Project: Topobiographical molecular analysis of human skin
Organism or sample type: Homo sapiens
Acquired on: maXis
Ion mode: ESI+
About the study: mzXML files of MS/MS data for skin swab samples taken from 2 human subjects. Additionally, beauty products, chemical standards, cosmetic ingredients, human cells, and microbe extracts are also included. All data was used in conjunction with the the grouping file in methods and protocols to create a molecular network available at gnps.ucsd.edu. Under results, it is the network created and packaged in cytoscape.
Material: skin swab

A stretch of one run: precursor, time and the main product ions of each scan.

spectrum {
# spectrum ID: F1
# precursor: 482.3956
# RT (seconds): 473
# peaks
133.0852:16, 340.2045:16, 348.7236:17, 351.2079:19, 473.8556:100, 474.3565:81, 474.8590:24, 476.3337:41,
476.8364:61, 477.3370:19
}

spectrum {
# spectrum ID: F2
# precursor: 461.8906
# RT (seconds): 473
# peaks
115.1115:34, 173.1526:73, 214.1569:20, 231.1958:21, 243.1726:25, 272.1975:22, 452.8515:72, 453.3513:32,
455.3281:100, 455.8293:45
}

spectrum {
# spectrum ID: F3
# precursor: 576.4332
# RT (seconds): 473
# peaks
127.0793:12, 133.0838:12, 287.6939:12, 311.2980:100, 312.2991:38, 540.8336:11, 567.8907:33, 568.3861:42,
570.3751:14, 573.3968:19
}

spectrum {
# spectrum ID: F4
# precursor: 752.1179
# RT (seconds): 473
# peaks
115.1124:18, 117.0918:16, 157.1243:10, 173.1540:12, 231.1971:14, 233.1745:12, 743.0562:15, 743.5507:16,
749.5406:100, 750.5460:32
}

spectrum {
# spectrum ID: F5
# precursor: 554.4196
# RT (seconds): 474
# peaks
125.0568:7, 133.0857:10, 311.2957:100, 312.2982:13, 375.2078:9, 504.6734:7, 545.8750:29, 546.3801:15,
546.8868:7, 548.3561:14
}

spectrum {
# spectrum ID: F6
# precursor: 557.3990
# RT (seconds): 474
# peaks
311.2923:80, 312.2979:53, 545.8757:100, 546.3772:49, 546.8870:23, 548.3533:53, 554.3867:67, 554.8913:85,
555.3875:47, 555.8902:23
}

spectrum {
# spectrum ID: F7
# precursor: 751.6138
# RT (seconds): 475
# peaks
97.1052:20, 116.1144:20, 117.0895:26, 118.0960:34, 173.1519:100, 228.1641:22, 485.2565:20, 495.9041:20,
749.3673:19, 749.5361:41
}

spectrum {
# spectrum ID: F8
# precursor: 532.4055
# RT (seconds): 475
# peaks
274.1458:9, 311.2943:100, 312.2972:19, 393.7236:9, 523.3199:8, 523.8641:49, 524.3664:17, 524.8723:14,
526.3439:36, 526.8469:20
}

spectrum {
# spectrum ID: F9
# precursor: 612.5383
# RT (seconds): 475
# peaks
131.0795:11, 177.1123:22, 199.1211:12, 221.1390:23, 313.3113:12, 327.1982:16, 371.2262:11, 595.4763:100,
596.4819:41, 597.4842:21
}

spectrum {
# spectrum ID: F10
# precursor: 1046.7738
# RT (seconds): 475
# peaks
98.1030:6, 311.2940:100, 312.2972:30, 437.1826:6, 479.2925:6, 637.3135:7, 811.7950:6, 956.7133:7,
1024.1787:6, 1029.7040:8
}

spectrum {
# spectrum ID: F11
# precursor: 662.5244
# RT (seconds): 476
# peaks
102.0709:77, 151.1145:77, 265.8093:69, 272.9226:69, 300.2374:71, 315.2368:74, 521.2980:74, 658.5342:80,
659.5413:100, 660.5502:86
}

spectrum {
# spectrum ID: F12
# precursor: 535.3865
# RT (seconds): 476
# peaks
311.2952:100, 312.2972:74, 523.8615:31, 524.3718:41, 526.3471:55, 526.8401:58, 527.3426:51, 532.3733:32,
532.8800:45, 533.3755:28
}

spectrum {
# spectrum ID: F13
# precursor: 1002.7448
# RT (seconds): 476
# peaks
91.0528:5, 95.0454:4, 199.0903:4, 311.2466:4, 311.2944:100, 312.2972:33, 313.3040:5, 404.2352:5,
863.5912:5, 985.6686:18
}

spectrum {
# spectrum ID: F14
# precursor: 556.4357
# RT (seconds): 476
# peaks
235.1816:12, 311.2937:100, 312.3004:23, 313.3006:14, 545.8740:17, 547.8924:29, 548.3954:22, 550.3646:18,
550.8647:28, 554.3973:13
}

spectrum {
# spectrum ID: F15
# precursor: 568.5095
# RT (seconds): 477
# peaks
133.0857:16, 177.1116:13, 221.1383:7, 313.3111:12, 327.2009:21, 328.2019:8, 357.3353:9, 551.4510:100,
552.4563:41, 553.4564:8
}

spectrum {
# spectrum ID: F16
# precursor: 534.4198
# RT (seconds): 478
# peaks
133.0862:13, 177.1186:12, 311.2947:100, 312.2977:22, 493.5119:7, 518.3380:7, 525.8832:37, 526.3849:19,
526.8845:10, 528.3489:22
}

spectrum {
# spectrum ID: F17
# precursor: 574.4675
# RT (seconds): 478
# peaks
115.0762:52, 189.1467:50, 215.0863:52, 242.8595:52, 243.1198:46, 302.8162:48, 311.2943:100, 312.3058:100,
545.3276:52, 567.8832:50
}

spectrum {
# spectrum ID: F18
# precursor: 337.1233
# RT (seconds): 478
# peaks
109.0643:100, 184.1679:100, 209.1217:95, 257.2571:95
}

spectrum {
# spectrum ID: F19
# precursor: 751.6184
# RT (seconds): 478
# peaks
117.0939:62, 173.1526:100, 175.1337:41, 231.1967:69, 232.2000:28, 445.3138:35, 743.0591:45, 743.5536:31,
744.0753:32, 750.0043:33
}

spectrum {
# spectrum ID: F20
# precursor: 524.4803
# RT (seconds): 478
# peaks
133.0860:13, 177.1116:12, 283.1767:15, 311.2938:14, 313.3083:12, 314.3157:8, 357.3412:6, 507.4261:100,
508.4293:40, 509.4274:7
}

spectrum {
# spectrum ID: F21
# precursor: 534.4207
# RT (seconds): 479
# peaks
311.2953:100, 312.2982:17, 313.3012:17, 523.8618:17, 525.8755:24, 526.3770:13, 526.8882:15, 528.3625:21,
531.3458:13, 531.4117:16
}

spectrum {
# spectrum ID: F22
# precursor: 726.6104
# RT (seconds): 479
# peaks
133.0878:30, 151.1462:20, 175.1021:20, 212.2092:27, 221.1388:20, 265.1603:23, 309.1893:30, 337.1030:27,
709.5504:100, 710.5465:48
}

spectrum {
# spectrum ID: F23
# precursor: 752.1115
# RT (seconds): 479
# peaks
117.0902:52, 173.1533:100, 175.1336:42, 231.1988:37, 313.2024:39, 743.0586:48, 743.5643:42, 745.5379:40,
746.0290:46, 749.4828:46
}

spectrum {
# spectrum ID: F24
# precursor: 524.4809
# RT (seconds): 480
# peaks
133.0860:13, 177.1131:10, 283.1748:15, 311.2959:4, 313.3081:9, 357.3365:5, 507.4245:100, 508.4279:27,
509.4301:5
}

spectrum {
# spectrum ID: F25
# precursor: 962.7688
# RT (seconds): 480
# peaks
115.0769:5, 115.1131:5, 133.0832:4, 221.1345:6, 231.1880:8, 311.2942:100, 312.2983:36, 875.5656:8,
945.6770:12, 946.6809:6
}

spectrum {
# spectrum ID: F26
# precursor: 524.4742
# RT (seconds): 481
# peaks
133.0856:17, 177.1110:27, 178.1100:13, 283.1756:31, 311.2878:17, 313.3071:23, 314.3063:12, 507.4252:100,
508.4300:22, 509.4310:18
}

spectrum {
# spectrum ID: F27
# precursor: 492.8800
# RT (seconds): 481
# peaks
173.1530:29, 214.1571:16, 231.1941:26, 299.2390:17, 311.2942:100, 481.8665:36, 482.3753:16, 484.3349:33,
484.8429:29, 490.3733:28
}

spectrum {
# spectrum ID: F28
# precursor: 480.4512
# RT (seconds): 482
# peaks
115.1124:12, 117.0883:17, 133.0854:22, 173.1518:20, 175.1325:16, 231.1947:20, 239.1491:12, 313.3077:12,
463.3989:100, 464.4058:29
}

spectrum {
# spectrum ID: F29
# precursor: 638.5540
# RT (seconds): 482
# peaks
111.1170:31, 133.0838:14, 173.1514:15, 177.1121:19, 282.2834:16, 309.1889:12, 371.2256:22, 621.4916:100,
622.5002:28, 623.4988:17
}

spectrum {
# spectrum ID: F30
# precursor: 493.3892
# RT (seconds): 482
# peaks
173.1524:42, 214.1553:31, 231.1941:21, 233.1698:18, 243.1792:24, 481.8709:79, 482.3753:47, 484.3476:100,
484.8491:63, 490.3861:37
}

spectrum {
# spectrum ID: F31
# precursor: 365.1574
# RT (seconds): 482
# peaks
123.9409:54, 149.0217:100, 163.0785:46, 321.9187:49
}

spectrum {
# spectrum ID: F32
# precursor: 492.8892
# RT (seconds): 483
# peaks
115.1109:34, 173.1528:71, 214.1542:34, 231.1961:28, 481.8697:58, 482.3729:69, 484.3479:100, 484.8490:45,
490.3846:40, 490.8846:28
}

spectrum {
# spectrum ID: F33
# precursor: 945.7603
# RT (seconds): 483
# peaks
115.1120:32, 117.0923:15, 173.1535:96, 175.1315:16, 231.1954:100, 232.1973:15, 233.1745:23, 289.2334:38,
347.2800:15, 348.2810:17
}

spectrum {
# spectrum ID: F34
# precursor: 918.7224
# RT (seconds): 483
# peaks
311.2919:100, 312.2968:23, 319.9349:11, 321.9295:25, 390.2510:8, 411.9391:9, 433.9392:8, 565.9671:16,
677.9715:17, 789.9907:29
}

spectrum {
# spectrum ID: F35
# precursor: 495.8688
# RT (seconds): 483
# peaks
173.1527:35, 214.1540:27, 243.1748:29, 301.2180:21, 484.3465:58, 484.8503:74, 485.3496:20, 492.8611:100,
493.3627:93, 493.8639:28
}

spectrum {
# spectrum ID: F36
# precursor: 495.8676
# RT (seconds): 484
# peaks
173.1536:48, 214.1551:41, 243.1757:35, 301.2196:25, 484.3485:81, 484.8498:79, 485.3523:25, 492.8619:95,
493.3634:100, 493.8665:42
}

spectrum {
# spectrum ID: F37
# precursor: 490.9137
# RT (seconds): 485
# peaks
115.1110:28, 173.1528:50, 214.1541:21, 243.1767:23, 269.7176:19, 272.1958:20, 481.8705:100, 482.3726:55,
484.3491:71, 484.8526:32
}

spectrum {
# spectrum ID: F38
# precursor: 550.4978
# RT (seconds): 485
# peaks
133.0837:11, 177.1130:12, 221.1357:8, 265.1653:9, 283.1758:29, 450.3901:8, 471.3663:13, 533.4410:100,
534.4423:30, 535.4372:9
}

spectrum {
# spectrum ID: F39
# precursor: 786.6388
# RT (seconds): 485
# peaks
190.9747:4, 301.1886:5, 311.2932:100, 312.2957:29, 313.3015:7, 469.3332:5, 507.2802:5, 749.8674:5,
769.5702:10, 770.5618:5
}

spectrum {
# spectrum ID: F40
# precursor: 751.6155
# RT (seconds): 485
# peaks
115.1117:64, 117.0889:59, 173.1521:100, 231.1936:75, 291.2180:60, 365.1363:47, 387.2721:49, 429.2759:41,
744.0604:52, 748.5262:71
}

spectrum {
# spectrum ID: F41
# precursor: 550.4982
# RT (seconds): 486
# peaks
177.1105:10, 239.1527:11, 283.1752:26, 339.3261:19, 450.3904:8, 471.3671:33, 472.3685:10, 533.4417:100,
534.4451:35, 535.4469:8
}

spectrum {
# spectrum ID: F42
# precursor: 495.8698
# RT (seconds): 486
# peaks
173.1522:39, 214.1544:29, 243.1770:30, 272.1978:26, 484.3500:68, 484.8497:49, 485.3534:24, 492.8618:100,
493.3634:68, 493.8647:31
}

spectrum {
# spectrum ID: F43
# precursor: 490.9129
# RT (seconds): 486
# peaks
115.1113:18, 173.1534:50, 214.1543:19, 269.7196:18, 481.8721:100, 482.3742:50, 482.8740:23, 484.3492:70,
484.8495:42, 485.3541:19
}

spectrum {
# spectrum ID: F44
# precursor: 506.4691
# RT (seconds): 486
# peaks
111.1149:15, 177.1125:9, 192.9527:10, 239.1493:31, 269.2889:11, 270.7198:9, 489.4157:100, 490.4146:27,
491.4260:17, 503.8232:19
}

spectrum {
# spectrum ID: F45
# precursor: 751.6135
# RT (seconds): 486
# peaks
115.1108:57, 117.0909:41, 173.1530:100, 174.1593:27, 233.1714:27, 717.5156:30, 747.5267:50, 748.5294:52,
749.5259:35, 750.0141:28
}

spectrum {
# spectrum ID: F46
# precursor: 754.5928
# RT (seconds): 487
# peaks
115.1116:12, 117.0914:9, 173.1538:12, 289.2313:8, 746.0458:7, 751.5740:100, 751.6666:7, 752.0775:97,
752.5790:58, 753.0771:34
}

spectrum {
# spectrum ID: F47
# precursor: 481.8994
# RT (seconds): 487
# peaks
115.1107:54, 117.0910:37, 173.1538:100, 174.1576:27, 214.1575:25, 231.1969:63, 233.1768:29, 269.7202:50,
272.1975:29, 289.2379:29
}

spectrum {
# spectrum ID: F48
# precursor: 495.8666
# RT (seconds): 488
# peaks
115.1122:24, 117.0884:25, 214.1525:53, 272.1976:72, 484.3475:70, 484.8529:68, 485.3503:43, 492.8636:100,
493.3650:95, 493.8646:26
}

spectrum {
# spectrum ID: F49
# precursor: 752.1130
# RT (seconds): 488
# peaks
115.1119:56, 117.0904:100, 173.1538:98, 231.1957:36, 365.1318:32, 371.2533:29, 743.5648:29, 748.5256:67,
749.5337:64, 750.5344:34
}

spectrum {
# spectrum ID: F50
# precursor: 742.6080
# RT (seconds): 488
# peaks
117.0911:15, 173.1538:37, 231.1940:26, 233.1723:24, 243.1816:16, 311.2935:100, 312.2947:29, 347.2796:15,
725.5479:39, 726.5634:17
}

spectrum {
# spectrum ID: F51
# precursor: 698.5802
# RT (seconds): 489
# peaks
133.0847:13, 244.1670:14, 311.2944:100, 312.2994:27, 313.3022:14, 617.3179:14, 681.5123:34, 682.5213:24,
688.4688:13, 697.0027:13
}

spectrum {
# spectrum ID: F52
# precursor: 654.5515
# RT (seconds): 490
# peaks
111.1189:7, 177.1082:7, 221.1374:9, 229.1348:8, 311.2941:100, 312.2976:33, 607.3870:7, 637.4941:32,
638.4939:13, 651.4789:9
}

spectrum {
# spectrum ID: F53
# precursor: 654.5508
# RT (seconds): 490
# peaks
215.1471:8, 232.9909:7, 257.2469:7, 311.2931:100, 312.2951:33, 313.2999:9, 337.1154:9, 350.7674:7,
637.4900:22, 638.4918:20
}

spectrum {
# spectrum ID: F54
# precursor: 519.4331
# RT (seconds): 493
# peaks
115.1100:17, 117.0908:20, 173.1523:30, 269.7174:16, 299.2421:15, 328.2631:22, 510.8894:100, 511.3940:37,
513.3705:42, 513.8777:15
}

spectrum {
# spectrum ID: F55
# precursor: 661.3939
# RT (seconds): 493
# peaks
133.0808:29, 142.9379:50, 270.2584:30, 309.1242:39, 541.4074:76, 542.4139:86, 581.4026:35, 582.4941:100,
584.3069:31, 650.9665:45
}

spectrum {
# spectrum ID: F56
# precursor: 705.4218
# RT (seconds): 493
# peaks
131.0132:25, 196.0634:24, 199.2106:21, 309.1486:21, 365.1404:44, 393.2339:21, 582.4054:21, 585.4295:100,
586.4436:42, 604.4605:33
}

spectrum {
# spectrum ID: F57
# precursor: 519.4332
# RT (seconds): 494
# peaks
115.1123:15, 173.1550:24, 231.1969:11, 269.7187:17, 510.8917:100, 511.3939:53, 511.8947:9, 513.3680:35,
513.8708:19, 514.3722:11
}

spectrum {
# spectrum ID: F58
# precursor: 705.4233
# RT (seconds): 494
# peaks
151.0337:24, 187.0443:26, 343.9758:28, 371.1058:26, 429.0931:23, 490.2661:23, 497.3836:26, 585.4344:100,
586.4328:47, 603.9576:29
}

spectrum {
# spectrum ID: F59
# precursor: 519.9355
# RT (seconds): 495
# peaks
115.1114:29, 117.0903:22, 173.1537:40, 231.1953:23, 269.7197:17, 510.8924:100, 511.3936:67, 511.8965:23,
513.3722:55, 513.8712:31
}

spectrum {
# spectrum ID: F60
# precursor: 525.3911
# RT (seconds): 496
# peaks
173.1543:23, 214.1553:14, 243.1776:13, 513.3705:22, 513.8714:41, 514.3724:17, 521.8820:33, 522.3854:100,
522.8876:56, 523.3864:17
}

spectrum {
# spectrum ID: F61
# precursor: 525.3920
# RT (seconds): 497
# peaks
173.1535:19, 231.1936:14, 513.3666:15, 513.8710:41, 514.3736:38, 514.8705:14, 521.8834:61, 522.3846:100,
522.8853:49, 523.3882:15
}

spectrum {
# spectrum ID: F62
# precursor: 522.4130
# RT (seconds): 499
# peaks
173.1533:83, 214.1555:27, 231.1954:29, 510.8930:89, 511.3948:92, 511.8953:30, 513.3690:100, 513.8714:54,
519.4063:62, 519.9062:62
}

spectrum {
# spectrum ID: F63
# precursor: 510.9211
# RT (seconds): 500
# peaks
115.1108:38, 173.1531:100, 174.1566:20, 214.1593:24, 231.1955:57, 233.1754:27, 241.1978:24, 243.1776:24,
269.7192:25, 298.7411:36
}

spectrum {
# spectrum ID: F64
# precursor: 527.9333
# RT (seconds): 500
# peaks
358.2735:6, 518.8923:15, 519.3898:24, 519.8866:6, 521.8564:7, 524.3624:45, 524.8612:100, 525.3679:41,
525.8671:11, 526.3666:9
}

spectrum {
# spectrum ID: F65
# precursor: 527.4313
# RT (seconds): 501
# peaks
124.0803:8, 507.4180:7, 518.8880:9, 519.3937:10, 521.3554:10, 521.8598:10, 524.3566:86, 524.8634:100,
525.3640:23, 525.8660:10
}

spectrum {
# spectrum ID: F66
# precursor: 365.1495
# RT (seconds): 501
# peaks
151.0924:79, 184.8861:83, 195.1293:83, 214.9598:63, 226.9523:100, 227.1650:79, 243.0875:92, 343.9242:88
}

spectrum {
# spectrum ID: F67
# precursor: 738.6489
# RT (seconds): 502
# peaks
145.1227:100, 173.1522:12, 217.1775:25, 233.1793:12, 280.2159:9, 289.2384:33, 361.2924:24, 433.3661:11,
505.4049:12, 721.5848:14
}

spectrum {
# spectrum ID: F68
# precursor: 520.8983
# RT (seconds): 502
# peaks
173.1525:67, 233.1741:32, 269.7185:34, 510.8941:100, 511.3914:73, 511.8928:42, 513.3686:52, 513.8731:65,
514.3727:40, 518.8990:34
}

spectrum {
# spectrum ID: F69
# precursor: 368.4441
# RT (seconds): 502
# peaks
107.9680:25, 179.1860:26, 200.8583:24, 325.3231:25, 366.1388:100
}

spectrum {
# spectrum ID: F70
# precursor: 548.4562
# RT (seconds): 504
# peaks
115.1121:37, 173.1532:40, 231.1938:51, 269.7172:34, 272.1909:37, 539.9144:80, 540.4135:100, 540.9055:48,
542.3929:41, 542.8923:81
}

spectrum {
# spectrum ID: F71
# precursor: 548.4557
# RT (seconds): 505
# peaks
115.1109:17, 117.0901:16, 173.1542:24, 298.7394:17, 327.7590:26, 539.9135:100, 540.4149:76, 541.4203:23,
542.3905:42, 542.8969:27
}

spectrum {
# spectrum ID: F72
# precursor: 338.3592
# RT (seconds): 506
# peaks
114.0914:52, 121.1019:100, 153.1250:37, 170.1548:46, 226.2279:43, 265.2419:37, 303.3028:65, 304.3087:43,
319.2733:31, 321.3146:62
}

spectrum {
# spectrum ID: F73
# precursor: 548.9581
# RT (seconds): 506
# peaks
115.1120:27, 117.0906:16, 173.1534:27, 231.1940:21, 269.7184:31, 539.9126:100, 540.4146:91, 540.9166:25,
542.3915:38, 542.8902:19
}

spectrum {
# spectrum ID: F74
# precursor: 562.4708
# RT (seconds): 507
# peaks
117.0897:48, 193.1126:33, 309.7013:33, 438.9922:34, 550.8826:39, 553.9312:38, 554.4278:70, 559.3598:42,
559.3946:100, 560.3908:33
}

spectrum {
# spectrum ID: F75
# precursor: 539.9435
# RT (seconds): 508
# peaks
115.1113:38, 117.0907:27, 173.1532:100, 214.1559:24, 231.1953:38, 233.1744:32, 243.1744:22, 269.7185:62,
289.2370:26, 298.7413:44
}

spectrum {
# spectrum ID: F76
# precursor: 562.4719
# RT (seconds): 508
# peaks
173.1545:60, 539.9126:31, 550.3833:22, 551.3821:40, 553.9313:100, 554.4254:54, 558.8928:37, 559.3467:33,
559.3961:24, 559.8914:60
}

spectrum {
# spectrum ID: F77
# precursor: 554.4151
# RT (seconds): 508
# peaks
173.1535:22, 214.1547:14, 542.3912:26, 542.8914:23, 543.3929:17, 543.8937:18, 550.9039:70, 551.4067:100,
551.9077:80, 552.4085:22
}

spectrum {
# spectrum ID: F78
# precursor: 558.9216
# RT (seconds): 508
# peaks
115.1116:39, 173.1548:100, 231.1937:32, 539.9153:34, 550.3814:80, 550.8770:54, 551.3814:28, 553.9238:60,
554.4341:28, 555.3823:24
}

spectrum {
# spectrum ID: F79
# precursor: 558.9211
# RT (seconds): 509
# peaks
115.1116:41, 173.1512:36, 175.1294:40, 309.2047:52, 550.3766:100, 550.8775:78, 551.3771:45, 553.9314:79,
555.8857:39, 556.4323:35
}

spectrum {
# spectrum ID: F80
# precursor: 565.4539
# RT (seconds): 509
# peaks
117.0898:14, 231.1965:17, 553.9293:33, 554.4263:24, 562.3740:14, 562.4417:71, 562.9424:100, 563.3608:14,
563.4420:42, 563.9450:20
}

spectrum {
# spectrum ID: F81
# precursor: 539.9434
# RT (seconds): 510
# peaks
115.1115:43, 117.0910:24, 173.1528:100, 214.1552:16, 231.1955:40, 233.1736:27, 243.1762:22, 269.7192:41,
289.2372:20, 298.7398:30
}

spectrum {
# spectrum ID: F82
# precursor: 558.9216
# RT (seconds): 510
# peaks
115.1113:52, 117.0911:31, 173.1531:28, 251.1675:33, 405.2226:26, 550.3769:72, 550.8774:62, 553.3979:21,
553.9268:100, 554.4382:48
}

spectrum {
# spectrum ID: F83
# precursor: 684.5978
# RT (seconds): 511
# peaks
115.0747:22, 236.1457:27, 243.1722:25, 274.3199:24, 341.3447:28, 667.5393:95, 668.5398:100, 680.9016:23,
682.3342:23, 682.6714:25
}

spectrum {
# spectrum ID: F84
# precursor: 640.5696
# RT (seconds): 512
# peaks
95.0874:25, 117.0968:30, 129.0861:23, 133.0854:32, 147.0049:26, 284.2756:33, 341.3447:33, 413.2744:24,
623.5031:100, 624.5114:64
}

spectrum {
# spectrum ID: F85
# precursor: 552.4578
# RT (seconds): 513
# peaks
115.1108:6, 173.1524:12, 540.4129:6, 540.9166:8, 542.3893:21, 542.8917:19, 543.3932:8, 548.9224:7,
549.4290:13, 550.9049:100
}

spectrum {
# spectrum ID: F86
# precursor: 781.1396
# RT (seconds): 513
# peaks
115.1114:96, 173.1512:100, 185.1349:61, 231.1967:84, 233.1743:58, 269.7195:72, 313.2101:46, 443.6702:46,
760.7845:53, 773.1130:42
}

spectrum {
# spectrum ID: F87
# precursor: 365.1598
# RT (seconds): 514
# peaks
141.1136:51, 158.9611:100, 196.1248:59, 244.1094:51
}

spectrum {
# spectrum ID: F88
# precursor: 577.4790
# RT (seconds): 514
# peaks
173.1502:29, 233.1739:21, 269.7211:28, 298.7436:25, 299.7344:24, 301.2198:19, 568.9370:100, 569.4388:92,
569.9300:27, 571.4125:59
}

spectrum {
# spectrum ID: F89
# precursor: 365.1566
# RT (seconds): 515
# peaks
158.9687:79, 243.0979:100, 245.2820:71, 279.8667:62
}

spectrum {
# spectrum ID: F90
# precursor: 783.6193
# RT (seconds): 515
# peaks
115.1124:28, 117.0904:18, 173.1503:16, 175.1282:17, 365.1323:23, 773.0995:20, 780.5936:96, 781.0936:100,
781.5954:89, 782.0958:59
}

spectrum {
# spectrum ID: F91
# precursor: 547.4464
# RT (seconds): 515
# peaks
115.1125:9, 117.0899:14, 173.1530:15, 231.1929:17, 539.9100:100, 540.4142:31, 540.9167:19, 541.4167:14,
542.3876:10, 542.8927:11
}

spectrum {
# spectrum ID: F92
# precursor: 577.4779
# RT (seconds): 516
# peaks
115.1119:25, 231.1912:25, 233.1756:15, 272.1971:16, 568.9351:100, 569.4331:64, 569.9355:15, 571.4113:19,
571.9141:32, 572.4129:16
}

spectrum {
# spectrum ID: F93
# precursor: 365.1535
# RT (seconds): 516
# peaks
117.0690:91, 243.0949:65, 277.2156:100, 304.8573:87, 309.3867:96
}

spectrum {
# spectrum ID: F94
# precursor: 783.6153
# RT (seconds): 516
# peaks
115.1107:24, 117.0895:40, 173.1546:44, 231.1939:14, 365.1338:13, 367.2706:12, 780.5917:100, 781.0990:67,
781.5985:64, 782.1019:39
}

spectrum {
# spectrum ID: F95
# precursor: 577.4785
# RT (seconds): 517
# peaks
173.1527:16, 233.1770:9, 269.7187:10, 270.2188:9, 298.7404:18, 568.9343:100, 569.4374:65, 569.9359:19,
570.4355:10, 571.4134:15
}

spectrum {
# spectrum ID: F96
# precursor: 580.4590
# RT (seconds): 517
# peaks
115.1111:24, 173.1541:22, 231.1961:18, 568.9349:25, 569.4348:74, 569.9408:23, 571.4119:34, 577.4487:100,
577.9504:83, 578.4466:42
}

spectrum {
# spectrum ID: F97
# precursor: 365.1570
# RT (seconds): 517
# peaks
107.9687:81, 165.0776:74, 170.1974:100, 243.0988:74, 273.8330:74, 363.2032:59
}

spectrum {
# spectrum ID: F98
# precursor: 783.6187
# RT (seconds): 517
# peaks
115.1103:10, 117.0913:8, 173.1533:21, 174.1548:6, 231.1972:8, 772.5938:8, 780.5946:100, 781.0966:68,
781.5951:55, 782.0953:21
}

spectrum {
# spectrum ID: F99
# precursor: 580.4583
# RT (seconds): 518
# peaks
115.1117:17, 173.1541:24, 231.1958:21, 568.9339:56, 569.4377:51, 569.9368:19, 571.4122:26, 577.4476:86,
577.9485:100, 578.4501:53
}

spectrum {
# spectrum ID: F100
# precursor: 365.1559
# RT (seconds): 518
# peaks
114.1319:80, 167.9071:92, 244.1075:84, 283.9827:100
}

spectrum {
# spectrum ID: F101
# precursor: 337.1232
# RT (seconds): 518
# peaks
150.0775:100, 334.2847:90, 335.1237:76
}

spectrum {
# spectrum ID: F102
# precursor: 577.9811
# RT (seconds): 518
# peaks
115.1120:18, 117.0903:17, 173.1535:42, 269.7187:18, 327.7614:13, 568.9341:100, 569.4345:66, 569.9385:27,
571.4127:24, 571.9116:15
}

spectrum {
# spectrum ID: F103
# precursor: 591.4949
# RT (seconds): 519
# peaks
115.1108:85, 173.1512:41, 231.1976:45, 568.9404:47, 579.9069:41, 580.3961:39, 583.4483:47, 588.4155:100,
588.9133:50, 589.3802:41
}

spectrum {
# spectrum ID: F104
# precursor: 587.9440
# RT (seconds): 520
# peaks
173.1516:35, 231.1913:36, 233.1718:27, 568.9340:24, 579.3946:37, 579.8970:57, 580.4142:30, 582.9500:100,
583.4556:34, 584.4136:22
}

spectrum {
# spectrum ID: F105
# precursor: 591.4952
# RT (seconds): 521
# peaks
115.1118:43, 173.1535:40, 579.3978:39, 582.9499:100, 583.4528:50, 583.9466:30, 587.9116:34, 588.4122:66,
588.9159:87, 589.4099:36
}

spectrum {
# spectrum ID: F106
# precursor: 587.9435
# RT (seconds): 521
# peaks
115.1104:29, 159.1341:28, 173.1521:66, 568.9349:25, 579.3943:66, 579.8966:54, 580.4031:25, 582.9477:100,
583.9550:40, 584.4065:28
}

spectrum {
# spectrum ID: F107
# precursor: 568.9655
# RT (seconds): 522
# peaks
115.1116:40, 117.0906:18, 173.1537:100, 231.1952:34, 233.1736:27, 269.7188:34, 270.2204:18, 272.1966:19,
298.7397:32, 327.7598:21
}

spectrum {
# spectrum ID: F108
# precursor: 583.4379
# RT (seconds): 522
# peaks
173.1531:14, 214.1553:8, 243.1754:8, 571.4128:16, 571.9130:16, 572.4147:8, 579.9258:63, 580.4273:100,
580.9282:61, 581.4285:29
}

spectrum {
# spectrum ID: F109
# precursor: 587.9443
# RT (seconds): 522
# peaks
115.1116:48, 117.0874:44, 173.1537:59, 289.2356:51, 367.2511:49, 405.3264:44, 579.3926:76, 579.8977:100,
582.9524:95, 586.1104:52
}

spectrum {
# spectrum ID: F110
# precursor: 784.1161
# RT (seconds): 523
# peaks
115.1107:14, 117.0903:24, 173.1522:27, 174.1538:9, 233.1740:8, 780.5924:65, 781.0967:83, 781.5917:100,
782.0948:36, 782.5939:14
}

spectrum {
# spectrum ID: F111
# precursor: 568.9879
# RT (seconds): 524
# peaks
115.1117:27, 173.1536:100, 231.1948:37, 233.1750:23, 269.7201:54, 270.2212:22, 289.2358:27, 298.7420:32,
299.2444:24, 327.7599:20
}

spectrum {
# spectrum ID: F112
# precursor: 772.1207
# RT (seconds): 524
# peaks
115.1119:62, 117.0914:60, 173.1519:100, 175.1314:67, 231.1958:48, 269.7191:76, 289.2303:53, 298.7389:64,
327.7614:57, 414.8368:52
}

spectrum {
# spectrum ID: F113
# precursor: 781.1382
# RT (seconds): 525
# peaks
115.1120:77, 117.0898:49, 173.1531:100, 175.1320:38, 231.1963:34, 233.1740:43, 365.1290:33, 772.0808:28,
772.5883:24, 775.5562:25
}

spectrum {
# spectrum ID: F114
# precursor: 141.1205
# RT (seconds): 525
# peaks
97.0640:20, 98.0704:48, 112.0862:100, 113.0872:23, 116.9727:20, 122.0403:21, 124.0826:22, 139.0480:21
}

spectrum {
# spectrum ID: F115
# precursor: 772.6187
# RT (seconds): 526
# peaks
115.1127:34, 173.1528:100, 174.1590:38, 175.1338:28, 231.1923:58, 289.2377:41, 298.7393:35, 301.2094:35,
337.1042:34, 385.7967:30
}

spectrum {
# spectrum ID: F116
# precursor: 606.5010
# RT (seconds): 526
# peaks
108.0886:26, 117.0898:31, 173.1488:26, 269.7211:40, 597.9603:95, 598.4528:100, 598.9543:36, 600.4354:48,
600.9343:41, 603.5396:25
}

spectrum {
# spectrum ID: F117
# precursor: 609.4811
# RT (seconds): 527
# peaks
173.1544:22, 233.1726:7, 597.9581:19, 598.4551:31, 598.9618:9, 600.4312:7, 606.4661:83, 606.9705:100,
607.4697:49, 607.9726:17
}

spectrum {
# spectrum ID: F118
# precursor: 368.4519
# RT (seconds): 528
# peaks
129.0682:26, 178.0569:27, 324.3310:27, 365.1412:18, 366.1423:100
}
